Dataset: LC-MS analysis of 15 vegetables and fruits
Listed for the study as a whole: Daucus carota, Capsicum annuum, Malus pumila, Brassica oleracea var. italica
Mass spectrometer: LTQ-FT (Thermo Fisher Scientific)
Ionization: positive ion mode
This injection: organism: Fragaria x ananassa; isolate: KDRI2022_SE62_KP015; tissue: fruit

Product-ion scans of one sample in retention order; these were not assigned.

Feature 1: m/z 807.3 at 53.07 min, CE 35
strong (>30%): 775.3 776.3
medium (5-30%): 613.2 614.3 645.2 684.2
weak (<5%): 646.3 652.3 653.2 685.2 757.3

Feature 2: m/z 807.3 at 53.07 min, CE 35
strong (>30%): 776.2 777.3
medium (5-30%): 613.4 614.3 615.3 645.4 646.3 647.3 685.3
weak (<5%): 449.3 596.2 597.4 652.4 653.3 654.3 684.2 686.3 740.5 758.4 759.5

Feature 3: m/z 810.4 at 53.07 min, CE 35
strong (>30%): 777.4 778.4
medium (5-30%): 613.2 614.3 615.3 616.4 646.3 647.3 648.3 776.8
weak (<5%): 491.3 492.3 524.2 596.9 645.2 653.6 654.4 655.4 685.4 686.2 687.3 759.2 760.3

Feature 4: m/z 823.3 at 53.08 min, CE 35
strong (>30%): 629.3 661.2 791.2
medium (5-30%): 526.3 643.3 789.1
weak (<5%): 271.2 311.2 347.2 464.3 494.1 495.6 496.2 509.1 530.3 568.7 585.5 603.1 619.2 623.0 684.3 687.6 700.0 731.4 737.0 773.2 804.8 805.5

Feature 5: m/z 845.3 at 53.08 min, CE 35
strong (>30%): 813.3
weak (<5%): 690.3 691.3 692.2 722.2 769.4

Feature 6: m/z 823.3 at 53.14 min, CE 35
strong (>30%): 629.2 661.1 791.3
medium (5-30%): 585.3 643.4 773.2 805.3
weak (<5%): 289.5 333.0 347.1 381.0 391.2 431.0 454.2 503.1 508.4 520.1 526.1 538.1 611.3 627.3 661.8 670.2 688.4 774.9 787.4 804.7 809.3

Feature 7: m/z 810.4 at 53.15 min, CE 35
strong (>30%): 777.5 778.3
medium (5-30%): 614.3 615.3 616.3 647.3 648.3 687.3 776.5
weak (<5%): 462.2 493.3 525.4 613.5 646.3 654.4 655.4 685.1 686.2 760.1

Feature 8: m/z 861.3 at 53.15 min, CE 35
strong (>30%): 667.2 699.3 829.2
medium (5-30%): 666.5 698.3 706.3 738.1 828.1
weak (<5%): 534.2 546.1 576.1 681.2 697.4 707.3 737.1 739.3 741.2

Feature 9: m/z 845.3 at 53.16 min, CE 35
strong (>30%): 813.4
weak (<5%): 651.2 690.3 691.3 769.3 827.1

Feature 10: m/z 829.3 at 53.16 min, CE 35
strong (>30%): 797.4
weak (<5%): 667.3 753.4

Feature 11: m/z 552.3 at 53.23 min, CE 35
strong (>30%): 163.0 223.1 259.0 276.9 295.0 385.1
medium (5-30%): 173.1 187.0 205.0 210.8 213.1 216.9 241.0 249.2 289.1 293.9 312.8 319.1 325.2 349.2 355.1 367.4 419.3 493.4 516.6 520.3 534.4 535.2

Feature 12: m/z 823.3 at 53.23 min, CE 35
strong (>30%): 629.4 661.2 662.3 791.2 792.2
medium (5-30%): 347.2 494.4 503.2 614.8 630.3 644.1 774.2 780.3 788.2 805.3 806.5
weak (<5%): 404.2 522.5 523.5 553.4 569.5 590.4 611.0 634.1 689.2 700.1 755.4 756.4

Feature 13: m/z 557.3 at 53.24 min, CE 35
strong (>30%): 333.1
medium (5-30%): 335.2
weak (<5%): 395.3 511.1 513.3 525.3 539.4

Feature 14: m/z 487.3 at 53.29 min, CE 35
strong (>30%): 221.1 443.3 469.1
medium (5-30%): 146.9 165.0 213.2 239.0 267.3 286.1 295.4 309.0 311.0 324.9 363.1 367.3 375.8 383.0 385.0 389.2 401.4 411.2 413.5 428.4 442.4 445.8 451.2 465.0 478.5

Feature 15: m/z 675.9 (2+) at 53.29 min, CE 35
strong (>30%): 613.4 721.4 738.4 1019.5 1132.6
medium (5-30%): 219.0 332.3 566.9 610.3 625.3 657.2 658.3 726.6 840.5 948.5
weak (<5%): 324.9 403.3 586.5 601.2 601.8 621.1 643.0 644.3 667.0 704.4 807.5 1002.3 1133.2

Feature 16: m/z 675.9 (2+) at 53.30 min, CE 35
strong (>30%): 613.4 721.3 738.4 1019.4 1132.6
medium (5-30%): 219.1 332.3 566.7 601.8 610.4 614.4 625.4 658.1 722.3 726.5 739.5 948.6 1020.6 1133.6
weak (<5%): 403.2 511.4 554.1 600.5 659.0 667.1 704.4 840.5 1115.9

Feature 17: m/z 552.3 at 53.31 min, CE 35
strong (>30%): 163.1 223.1 240.9 259.0 295.0 385.1 534.4
medium (5-30%): 213.2 217.1 219.0 271.3 277.0 287.2 307.2 312.3 319.0 335.3 349.1 354.8 371.5 390.1 419.2 437.1 490.6 516.8 529.9 533.5 542.6

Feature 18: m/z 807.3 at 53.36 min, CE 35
strong (>30%): 775.3
medium (5-30%): 613.3 645.2
weak (<5%): 522.3 652.3 684.3 757.3

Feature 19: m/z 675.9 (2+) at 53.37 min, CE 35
strong (>30%): 613.4 721.5 738.5 1132.6
medium (5-30%): 219.1 511.3 524.9 566.8 610.2 625.2 657.9 726.5 768.9 893.8 948.5 1019.5
weak (<5%): 332.2 458.4 596.6 648.2 657.2 658.8 710.4 720.9 737.8 840.6 953.6 1002.7

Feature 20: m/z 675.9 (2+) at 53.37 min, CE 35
strong (>30%): 613.4 721.4 738.4 1019.5 1132.7
medium (5-30%): 219.0 601.5 610.4 614.5 625.3 658.1 722.4 726.5 739.6 769.3 894.1 948.5 1020.5 1132.0 1133.7
weak (<5%): 332.1 403.1 458.5 511.4 567.2 648.6 826.3 840.4

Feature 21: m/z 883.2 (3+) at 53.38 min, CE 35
strong (>30%): 591.9 858.9 867.0 915.5 931.6 1182.6 1465.7
medium (5-30%): 458.3 648.4 664.3 725.4 726.1 733.6 802.4 810.4 859.6 916.5 992.5 993.2 1000.8 1117.2 1126.4 1198.7 1352.6 1733.0
weak (<5%): 268.3 932.7 1199.9

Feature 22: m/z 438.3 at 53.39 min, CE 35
strong (>30%): 258.9 419.9 420.7
medium (5-30%): 133.2 204.2 275.0 369.0 379.2 389.9 393.0 394.3 396.5 411.3 421.4
weak (<5%): 137.0 207.1 250.2 275.7 292.1 318.3 329.4 335.2 344.2 360.3 373.7 375.1 401.3 415.3

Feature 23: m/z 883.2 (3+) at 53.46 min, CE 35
strong (>30%): 592.0 725.4 859.0 866.9 915.5 931.6 992.6 1182.6 1198.6 1465.8
medium (5-30%): 458.4 535.5 648.4 664.5 733.4 802.5 859.7 867.6 916.6 1000.6 1069.6 1126.4 1134.1 1183.6 1732.9 1733.8
weak (<5%): 810.4 1199.9

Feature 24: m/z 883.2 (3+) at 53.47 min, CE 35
strong (>30%): 591.9 648.5 664.4 725.8 859.2 867.1 915.5 992.8 1182.7 1198.7 1465.8
medium (5-30%): 458.4 535.4 676.9 733.3 734.1 810.5 868.2 916.5 931.5 932.5 1000.8 1069.7 1126.4 1183.8 1199.9 1466.8 1733.0

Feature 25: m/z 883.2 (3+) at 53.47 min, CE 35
strong (>30%): 664.5 725.6 859.2 866.9 915.6 931.5 992.6 1182.7 1198.7 1465.9
medium (5-30%): 458.3 592.0 648.5 719.8 733.4 754.1 798.7 802.5 852.6 858.3 864.4 1000.4 1069.6 1126.2 1134.0 1336.9 1352.6 1732.9

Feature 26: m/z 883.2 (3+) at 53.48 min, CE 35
strong (>30%): 867.2 915.5 992.9 1182.6
medium (5-30%): 458.5 535.4 591.9 592.7 648.4 664.3 725.5 726.2 733.3 734.1 802.3 859.0 859.6 916.5 931.4 932.6 1000.7 1126.8 1183.6 1198.6 1199.7 1465.8 1466.8 1733.8

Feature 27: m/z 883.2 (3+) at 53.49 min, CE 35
strong (>30%): 592.2 726.1 860.0 867.6 915.6 916.6 993.0
medium (5-30%): 458.6 593.2 648.3 664.4 665.5 733.6 734.4 866.9 868.7 917.6 931.5 932.5 993.9 1001.0 1127.0 1182.6 1183.7 1198.7 1199.7 1466.0 1467.0

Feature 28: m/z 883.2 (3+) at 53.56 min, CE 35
strong (>30%): 725.6 866.8 915.5 931.4 1198.6 1465.8
medium (5-30%): 458.2 459.0 535.3 591.8 648.3 664.4 733.5 802.5 810.4 858.6 859.2 867.5 916.5 932.4 934.8 992.8 1000.4 1001.0 1126.3 1182.7 1199.8 1466.9

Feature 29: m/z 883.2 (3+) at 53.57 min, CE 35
strong (>30%): 592.1 648.4 725.5 733.6 859.3 867.2 915.5 931.4 992.8 1000.7 1182.6 1198.7 1465.7
medium (5-30%): 458.4 535.3 664.4 726.3 860.1 916.7 932.5 1069.3 1070.3 1126.5 1183.7 1199.7 1352.7 1466.7 1733.0

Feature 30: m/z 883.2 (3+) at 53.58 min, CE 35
strong (>30%): 458.5 591.9 802.3 859.0 867.0 867.6 915.5 931.8 934.9 992.6 1000.6 1085.9 1126.1 1180.9 1182.6 1465.9 1732.8
medium (5-30%): 595.4 648.5 671.5 727.8 821.2 828.7 864.0 1100.3 1134.2 1198.0 1198.9
